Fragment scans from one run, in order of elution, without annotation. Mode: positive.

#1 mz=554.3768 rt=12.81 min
193.086(27),195.102(29),216.923(38),226.950(68),229.080(27),239.122(26),251.113(26),253.148(27),267.224(32),285.099(27),286.317(28),338.160(28),352.904(60),383.206(30),421.244(33),429.272(27),483.266(25),485.381(26),487.501(25),492.557(48),494.560(36),499.487(28),507.275(29),508.548(49),518.421(27),519.836(30),551.356(100),551.588(55),551.810(31),552.288(34),552.363(60),552.561(39),554.370(79)

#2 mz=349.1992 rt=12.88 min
107.083(25),108.014(28),122.104(16),123.048(52),136.057(23),137.053(32),141.016(25),152.039(21),159.113(18),179.077(29),194.086(21),213.021(24),214.986(13),220.224(3),221.079(22),221.108(18),237.108(20),238.081(8),247.126(20),249.139(6),251.125(29),288.196(21),289.136(14),289.210(32),291.113(23),291.146(21),293.140(20),293.177(21),320.336(25),331.195(25),341.955(27),347.142(15),347.201(100),347.305(16),347.662(6)

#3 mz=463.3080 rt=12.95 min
107.042(10),113.067(13),123.043(10),138.070(10),156.080(12),169.068(11),199.095(10),203.071(10),223.098(13),237.074(12),237.108(10),242.249(24),247.126(10),248.134(13),251.115(11),261.078(10),263.121(10),274.182(10),294.142(10),305.143(15),308.157(10),311.316(12),320.154(11),361.168(10),371.238(13),393.215(10),403.282(13),405.302(13),446.252(11),452.221(13),457.821(13),460.345(10),461.284(28),461.357(32),461.781(12),463.303(100)

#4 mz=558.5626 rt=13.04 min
180.125(29),191.070(27),206.130(35),216.924(32),218.915(44),219.102(34),220.141(39),226.952(100),237.110(32),237.148(28),251.118(27),255.114(42),264.740(29),283.333(30),291.186(29),319.121(29),320.225(32),323.914(31),331.259(29),334.204(31),359.135(29),361.156(29),362.224(30),423.267(35),431.355(31),433.325(33),493.249(39),497.322(32),497.438(31),501.328(29),503.350(31),525.861(34),556.306(30),556.364(51),556.407(49),556.861(58)

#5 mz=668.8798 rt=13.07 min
123.082(40),130.161(35),158.963(35),159.166(44),178.133(36),217.098(36),226.957(100),242.927(41),247.170(50),248.135(48),273.168(37),285.031(37),285.173(41),306.221(39),341.164(36),352.222(35),362.927(71),375.229(45),378.258(39),430.908(60),433.297(40),531.183(37),534.339(37),556.078(44),557.238(43),605.617(35),625.263(40),634.878(44),642.227(47),648.938(47),665.450(44),665.493(36),666.385(71),667.093(37),667.278(37)

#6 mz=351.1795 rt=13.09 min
85.060(11),91.026(39),109.050(47),124.044(40),125.093(42),158.968(42),177.088(58),184.108(42),207.131(37),209.872(47),215.074(46),216.920(39),216.990(39),223.039(13),229.029(42),238.016(31),238.118(42),239.120(43),251.119(30),255.153(44),277.140(32),283.160(42),292.159(53),294.183(34),304.163(43),307.235(6),308.237(51),335.228(34),349.180(100),351.175(79)

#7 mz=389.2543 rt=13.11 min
103.015(6),168.075(6),179.063(6),182.978(6),203.111(5),206.012(7),209.057(6),222.124(6),233.113(6),235.126(9),237.108(6),249.142(6),251.245(6),255.105(7),275.149(7),276.120(8),277.143(12),278.816(6),287.159(7),299.177(6),303.077(9),317.194(5),324.180(8),329.170(6),329.234(6),331.216(5),334.168(6),341.193(8),345.213(7),353.156(6),354.219(7),371.261(5),373.219(7),387.207(5),387.243(15),389.253(100)

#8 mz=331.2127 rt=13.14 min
91.052(13),119.090(10),133.930(13),162.117(12),165.098(16),169.060(10),179.109(11),199.877(12),213.047(12),215.062(10),230.115(10),231.215(7),240.263(12),261.126(13),273.165(13),275.124(14),275.159(15),292.121(10),302.339(13),315.160(10),316.235(10),328.343(12),329.198(13),331.210(100)

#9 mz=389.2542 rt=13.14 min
96.076(4),101.059(5),114.894(5),123.082(4),132.987(5),149.018(4),167.102(6),178.061(5),191.078(5),207.971(4),231.863(5),240.846(5),255.115(5),261.159(5),263.131(5),271.156(4),273.076(4),277.150(6),277.183(5),293.133(6),293.160(4),301.161(5),319.115(5),325.224(5),329.168(5),332.173(5),332.271(5),341.202(8),346.290(5),351.177(5),355.250(4),371.177(5),372.282(4),382.676(4),387.280(4),389.250(100)

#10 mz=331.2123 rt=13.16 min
72.056(18),121.103(17),128.141(14),135.105(17),151.147(13),157.066(16),179.960(12),189.094(14),191.073(12),194.103(18),197.078(13),200.121(18),204.134(16),207.873(15),217.043(17),240.267(22),260.323(20),261.142(14),264.825(11),269.265(15),273.165(15),275.136(19),276.190(17),329.191(11),331.211(100)

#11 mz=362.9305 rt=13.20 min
90.977(41),111.079(13),126.089(11),158.963(100),159.037(3),159.964(9),161.016(8),162.994(11),173.091(8),188.847(7),199.029(6),208.053(10),212.164(8),217.118(12),222.138(11),226.951(23),229.854(5),231.065(10),237.107(7),244.887(8),252.118(7),259.167(11),263.129(9),267.119(10),271.151(8),279.147(15),290.174(7),303.158(6),304.178(10),305.123(9),305.200(5),310.080(9),315.780(5),325.172(9),346.162(7),361.218(14)

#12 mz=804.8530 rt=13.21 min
158.964(55),226.949(100),242.920(46),242.947(25),258.900(29),263.274(21),281.122(29),294.943(21),337.149(23),362.926(39),379.275(25),410.167(21),413.273(26),430.908(37),438.222(32),446.880(31),464.254(21),465.125(23),494.562(26),498.903(58),522.582(48),522.611(27),530.845(22),534.847(24),560.429(21),602.209(25),634.871(21),644.197(21),667.181(22),702.850(40),703.874(24),704.867(21),727.203(28),761.063(24),770.848(26),801.613(25)

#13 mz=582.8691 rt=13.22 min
106.953(22),158.987(23),174.935(18),176.061(20),178.121(20),179.068(22),180.060(23),181.128(21),193.191(20),220.936(25),226.948(58),227.960(20),242.924(100),253.090(20),275.151(18),297.167(20),305.166(20),305.875(18),317.094(27),324.857(20),326.135(28),367.168(20),373.211(21),379.171(22),381.861(24),382.877(20),412.853(18),420.858(19),430.198(19),449.211(20),517.323(18),562.595(19),579.661(19),580.222(19),580.624(18),581.346(75)

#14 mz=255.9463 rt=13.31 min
98.958(53),98.985(57),111.047(47),111.080(49),112.923(100),115.003(40),128.148(40),129.921(38),130.925(46),140.900(61),140.919(45),142.925(43),144.984(50),152.960(50),153.952(36),157.012(36),158.928(87),159.923(47),162.922(44),166.896(55),167.027(40),167.916(40),168.923(39),170.929(67),171.041(46),176.918(43),188.029(48),188.950(36),189.922(48),194.950(54),195.951(46),197.048(38),203.945(43),220.869(33),233.050(41),238.139(37)

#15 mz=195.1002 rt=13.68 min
95.088(40),96.993(26),99.930(33),107.960(37),113.940(33),116.973(43),120.947(20),124.961(37),126.958(41),131.947(30),134.947(41),135.056(36),138.962(32),139.087(15),140.955(39),141.951(24),141.968(40),143.156(9),144.964(33),148.904(38),151.953(28),154.938(38),156.967(25),159.106(45),159.965(33),161.140(7),164.968(31),165.987(15),173.045(16),174.974(100),176.981(24),177.904(39),186.919(35)

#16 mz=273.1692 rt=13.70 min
123.082(43),136.915(30),142.025(34),143.962(28),160.031(27),180.962(27),182.962(40),188.949(25),191.196(12),198.932(20),209.846(9),211.936(40),216.939(100),224.873(22),231.890(11),233.916(40),234.952(87),235.181(10),247.887(30),251.106(23)

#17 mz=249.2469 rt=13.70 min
116.999(34),121.105(39),135.053(100),136.078(24),137.960(36),140.145(34),142.015(33),150.919(23),166.952(24),168.954(36),174.031(39),178.917(23),182.959(30),185.928(37),192.934(37),196.983(36),200.950(26),202.148(54),205.952(38),206.947(24),208.948(28),210.850(32),214.951(46),216.969(42),226.961(23),230.229(7)

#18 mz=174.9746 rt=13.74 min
91.054(30),92.898(31),100.951(29),106.990(39),111.021(44),113.942(70),118.060(8),119.892(32),120.949(52),121.030(29),122.958(34),131.007(31),133.069(32),134.938(27),138.951(37),138.977(50),139.950(21),142.963(43),148.116(32),154.901(42),155.906(34),156.965(49),159.068(31),174.973(100)

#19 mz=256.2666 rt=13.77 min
99.053(38),116.932(37),117.959(47),123.075(34),130.920(57),135.121(58),136.945(53),136.973(37),149.906(52),150.912(32),156.974(26),158.922(55),165.899(100),167.910(51),169.926(37),177.167(46),180.919(34),182.900(53),183.910(45),184.962(36),192.871(44),194.913(37),195.080(40),198.127(45),198.926(54),199.907(32),208.942(36),212.931(36),213.919(29),216.940(28),234.946(53),236.949(89),237.853(48),252.041(31),252.888(25),252.961(39)

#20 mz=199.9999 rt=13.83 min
47.036(32),48.038(34),95.086(35),112.933(30),120.955(43),121.954(56),122.951(56),128.951(34),134.944(30),138.958(37),139.957(36),140.958(33),141.946(25),141.963(25),144.048(33),148.955(28),148.979(30),156.962(100),157.148(7),158.972(85),174.979(38),175.966(31),176.987(21),178.983(30),188.132(35),192.996(30)

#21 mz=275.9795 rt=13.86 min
115.961(47),133.095(21),143.089(20),146.013(15),156.971(46),166.973(45),167.916(19),168.923(43),171.035(38),181.978(22),182.941(29),183.914(35),184.968(35),185.930(33),192.876(49),193.901(49),194.899(37),195.904(34),198.928(100),199.930(33),200.939(66),205.104(36),216.956(57),217.861(13),219.958(18),234.945(54),252.954(36),256.876(46),257.185(46)

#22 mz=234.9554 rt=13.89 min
67.894(19),111.044(34),112.986(29),113.962(34),115.963(25),118.073(41),123.042(39),136.920(36),140.140(24),140.954(30),146.943(30),149.967(33),150.960(34),154.931(33),161.092(39),166.973(29),168.977(30),170.037(32),176.138(42),177.944(27),178.880(30),178.906(33),179.102(28),182.981(37),192.962(41),195.956(45),198.915(33),200.933(44),203.929(43),212.931(30),212.963(33),213.924(39),216.945(29),217.010(26),232.925(29),234.956(100)

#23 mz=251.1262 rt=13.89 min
116.927(13),117.933(29),120.956(27),129.068(23),152.908(23),154.933(23),163.970(30),164.922(27),167.914(28),168.964(8),174.922(23),177.915(27),181.930(25),185.930(34),194.927(25),196.908(26),198.932(100),204.953(22),209.927(24),216.919(28),216.943(20),234.951(44),235.948(20)

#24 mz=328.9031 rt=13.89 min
78.882(6),84.897(6),123.084(36),127.963(40),134.938(73),136.931(35),138.103(25),141.068(38),147.090(25),159.113(36),192.882(25),203.940(41),208.896(33),221.875(43),222.988(31),225.037(45),227.880(100),229.888(37),230.906(43),233.013(29),238.880(25),242.734(19),245.888(34),247.896(27),252.945(17),258.908(10),265.903(31),265.986(11),266.999(30),281.911(39),288.871(35),290.891(31),304.944(50)

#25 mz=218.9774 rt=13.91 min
107.033(28),135.927(28),136.922(100),146.078(22),151.992(31),152.958(24),154.928(36),154.995(31),156.974(19),158.917(16),172.946(28),174.988(33),176.932(70),179.930(25),179.949(13),186.922(23),187.933(25),189.026(11),190.960(22),194.941(22)

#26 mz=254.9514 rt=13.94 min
95.083(23),100.079(18),104.962(17),109.104(26),113.962(26),116.932(18),123.045(29),140.964(14),143.948(25),156.969(23),158.115(30),162.952(37),165.900(25),167.014(32),167.910(25),167.959(22),170.967(27),175.149(24),180.922(20),183.909(16),184.973(18),185.935(37),193.912(25),195.099(35),198.932(41),199.924(14),200.910(20),208.922(17),216.927(30),217.947(28),219.886(24),234.953(100),235.951(32),236.943(17),237.952(21),252.942(15)

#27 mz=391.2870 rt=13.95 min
149.023(100),150.024(41),150.094(13),164.922(31),165.103(35),179.069(29),206.029(39),227.907(28),234.867(29),241.931(23),260.917(34),263.163(24),263.266(25),271.860(40),278.198(37),279.115(25),279.860(28),281.848(28),286.882(28),298.895(33),306.872(23),309.143(22),312.870(45),328.812(35),329.827(28),330.872(25),342.374(12),346.200(36),347.880(34),355.892(11),365.919(10),373.011(28),389.260(28)

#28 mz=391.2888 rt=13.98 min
147.032(31),149.027(100),150.025(30),151.027(27),217.113(37),235.092(31),244.856(38),244.906(51),253.902(34),277.939(40),283.159(38),308.244(40),315.375(35),316.847(25),348.879(36),354.894(21),355.817(36),359.834(47),374.843(21),376.962(31),383.887(28),389.252(25),389.299(29)

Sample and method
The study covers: Acropora, Porites
Acquired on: maXis
Setting: Malden island
Extract: 70% methanol
Transect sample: E
Method: maXis qTOF positive mode
Material: coral or algae tissue disc
Project: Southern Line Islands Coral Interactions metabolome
